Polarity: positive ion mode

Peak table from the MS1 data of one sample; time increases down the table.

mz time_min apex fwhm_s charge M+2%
258.892 8.84 1.5e1 8 - -
163.995 8.84 4.1e0 4 - -
301.895 8.85 4.1e0 6 - -
109.028 8.85 4.1e0 4 - -
127.968 8.87 7.1e0 5 - -
147.967 8.88 7.1e0 4 - -
321.883 8.88 6.1e0 5 - -
453.812 8.88 3.0e0 5 - -
101.075 8.89 9.9e0 3 - -
258.897 8.90 1.3e1 4 - -
138.983 8.90 4.3e0 2 - -
113.015 8.91 1.2e1 3 - -
144.984 8.91 6.7e0 4 - -
153.987 8.92 1.2e1 5 - -
149.945 8.92 9.1e0 3 - -
100.016 8.93 7.1e0 5 - -
110.019 8.94 3.5e1 41 - -
178.999 8.94 4.1e0 4 - -
110.518 8.95 6.0e0 4 - -
137.987 8.96 8.1e0 2 - -
275.883 8.96 8.1e0 3 - -
101.073 8.96 7.1e0 5 - -
149.993 8.96 3.0e0 5 - -
184.985 8.97 2.9e1 13 - -
139.988 8.97 2.8e1 5 - -
204.979 8.97 4.1e0 4 - -
169.979 8.98 2.0e1 4 1 -
433.238 8.98 1.2e1 5 - -
126.960 8.98 5.1e0 4 - -
213.901 8.98 5.1e0 7 - -
127.035 8.98 3.0e0 2 - -
389.188 8.99 2.8e1 4 - -
158.005 8.99 1.5e1 10 - -
112.516 8.99 1.0e1 5 - -
102.017 9.00 6.8e0 4 - -
185.986 9.01 7.1e0 3 - -
487.104 9.01 2.0e1 3 1 -
790.389 9.01 1.7e1 5 - -
111.984 9.02 3.0e1 6 - -
169.983 9.02 2.4e1 3 - -
102.092 9.02 9.7e0 4 - -
158.001 9.03 1.3e1 4 - -
321.053 9.03 1.1e1 4 - -
195.992 9.03 5.1e0 6 - -
489.105 9.04 1.3e1 5 - -
117.965 9.04 1.1e1 3 - -
144.986 9.04 9.1e0 2 - -
288.305 9.04 8.1e0 4 - -
471.249 9.04 7.1e0 6 - -
110.519 9.04 5.1e0 4 - -
267.127 9.05 3.6e1 7 - -
400.215 9.05 5.5e0 4 - -
467.240 9.06 2.8e1 4 - -
241.885 9.06 2.8e1 4 - -
369.175 9.06 1.7e1 7 - -
303.886 9.06 1.2e1 3 - -
425.133 9.06 1.1e1 4 - -
129.054 9.06 4.1e0 8 - -
101.509 9.07 4.1e0 5 - -
143.955 9.08 1.2e1 5 - -
165.983 9.08 1.0e1 4 - -
101.013 9.08 5.1e0 4 - -
234.033 9.08 4.1e0 3 - -
370.205 9.09 4.1e0 6 - -
486.104 9.10 2.8e1 7 - -
110.521 9.10 6.1e0 7 - -
487.252 9.10 5.1e0 4 - -
125.974 9.11 6.1e0 5 - -
139.985 9.12 2.4e1 6 - -
100.015 9.12 1.3e1 3 - -
154.998 9.12 2.6e1 5 - -
112.522 9.12 1.5e1 3 - -
114.969 9.12 8.1e0 7 - -
124.960 9.12 6.4e0 6 - -
454.765 9.12 3.0e0 3 - -
241.887 9.13 2.1e1 4 - -
487.113 9.13 1.2e1 5 - -
163.088 9.13 4.1e0 3 - -
183.989 9.13 4.1e0 4 - -
433.234 9.14 1.2e1 6 - -
111.982 9.15 2.3e1 10 - -
112.971 9.15 8.5e0 5 - -
185.984 9.15 8.0e0 4 - -
106.074 9.15 6.1e0 2 - -
122.072 9.16 6.1e0 3 - -
111.987 9.17 2.4e1 9 - -
156.991 9.17 1.1e1 5 - -
117.966 9.18 1.1e1 6 - -
321.889 9.18 4.1e0 4 - -
137.987 9.18 4.1e0 5 - -
129.957 9.19 5.1e0 7 - -
102.034 9.19 4.1e0 11 - -
101.072 9.20 8.1e0 7 - -
159.967 9.21 2.1e1 11 - -
411.163 9.21 4.1e0 3 - -
432.245 9.22 3.9e1 3 - -
115.966 9.22 2.4e1 11 1 -
112.521 9.22 1.2e1 9 - -
130.002 9.22 6.1e0 6 - -
241.891 9.23 2.8e1 5 - -
419.223 9.25 1.9e1 6 - -
486.110 9.25 1.7e1 5 - -
432.235 9.26 3.7e1 5 - -
184.988 9.26 2.7e1 12 - -
165.990 9.26 1.0e1 4 - -
131.974 9.26 7.1e0 6 - -
144.998 9.26 5.1e0 4 - -
121.070 9.27 2.7e1 3 - -
204.970 9.27 4.1e0 3 - -
466.226 9.28 3.4e1 3 - -
147.069 9.28 7.1e0 4 - -
140.998 9.29 1.5e1 5 - -
258.899 9.29 1.2e1 5 - -
284.917 9.29 7.6e0 5 - -
129.958 9.29 5.1e0 6 - -
169.978 9.31 2.4e1 10 - -
111.521 9.31 2.3e1 15 - -
171.996 9.31 2.0e1 8 - -
167.989 9.31 4.1e0 8 - -
417.230 9.31 4.1e0 4 - -
110.020 9.33 3.8e1 30 - -
160.976 9.34 5.1e0 7 - -
111.524 9.34 1.9e1 7 - -
137.963 9.34 7.1e0 4 - -
110.524 9.34 5.1e0 5 - -
182.988 9.35 2.7e1 5 - -
115.967 9.37 2.4e1 6 - -
101.014 9.37 5.1e0 5 - -
215.901 9.37 5.1e0 3 - -
204.962 9.38 6.1e0 5 - -
105.069 9.38 4.1e0 2 - -
109.024 9.38 4.1e0 5 - -
147.976 9.39 5.1e0 5 - -
102.095 9.39 8.1e0 7 - -
115.966 9.40 2.1e1 6 - -
113.019 9.40 1.2e1 8 - -
139.988 9.41 3.3e1 11 - -
114.972 9.43 1.2e1 7 - -
111.521 9.44 2.9e1 11 - -
171.995 9.44 1.6e1 6 - -
139.992 9.45 3.2e1 6 - -
100.010 9.45 7.1e0 4 - -
110.018 9.47 3.3e1 14 - -
184.988 9.47 2.4e1 5 - -
127.983 9.47 4.1e0 2 - -
465.263 9.48 4.1e0 3 - -
109.518 9.48 4.1e0 7 - -
117.955 9.50 1.5e1 4 - -
275.892 9.50 9.1e0 2 - -
187.962 9.50 7.1e0 5 - -
139.988 9.51 3.4e1 10 - -
100.510 9.51 3.0e1 39 - -
112.524 9.51 1.1e1 6 - -
167.988 9.51 4.1e0 4 - -
243.890 9.52 1.3e1 4 - -
101.077 9.52 5.1e0 3 - -
111.984 9.53 2.4e1 10 - -
154.991 9.53 2.0e1 3 - -
282.911 9.53 1.1e1 4 - -
124.956 9.53 5.1e0 4 - -
182.986 9.54 2.6e1 6 - -
111.519 9.54 1.9e1 7 - -
100.962 9.54 6.1e0 5 - -
143.964 9.55 2.2e1 18 - -
199.992 9.56 9.1e0 5 - -
139.024 9.56 4.1e0 5 - -
110.022 9.56 3.1e1 6 - -
169.980 9.58 2.4e1 8 - -
117.963 9.58 1.1e1 7 - -
184.987 9.59 2.8e1 7 - -
110.519 9.59 7.1e0 4 - -
101.506 9.59 4.6e0 3 - -
109.527 9.59 4.2e0 5 - -
241.891 9.60 2.5e1 4 - -
187.961 9.61 5.1e0 3 - -
158.007 9.61 1.3e1 4 - -
131.972 9.61 5.1e0 5 - -
102.089 9.62 5.1e0 3 - -
159.966 9.64 1.5e1 5 - -
303.898 9.64 9.1e0 5 - -
453.814 9.64 5.1e0 4 - -
101.009 9.64 5.1e0 6 - -
243.893 9.65 1.4e1 5 - -
125.968 9.65 1.0e1 3 - -
101.078 9.66 5.1e0 3 - -
114.971 9.67 1.2e1 6 - -
100.013 9.67 8.1e0 5 - -
204.970 9.67 4.1e0 3 - -
149.953 9.67 6.2e0 2 - -
117.934 9.68 5.1e0 4 - -
112.516 9.69 1.0e1 8 - -
199.986 9.69 8.1e0 4 - -
139.989 9.70 3.3e1 8 - -
110.017 9.70 3.2e1 6 - -
149.947 9.70 6.1e0 4 - -
241.889 9.71 3.2e1 7 - -
115.969 9.71 2.2e1 9 - -
112.958 9.71 1.3e1 8 - -
293.900 9.72 3.0e0 3 - -
112.519 9.72 1.8e1 14 - -
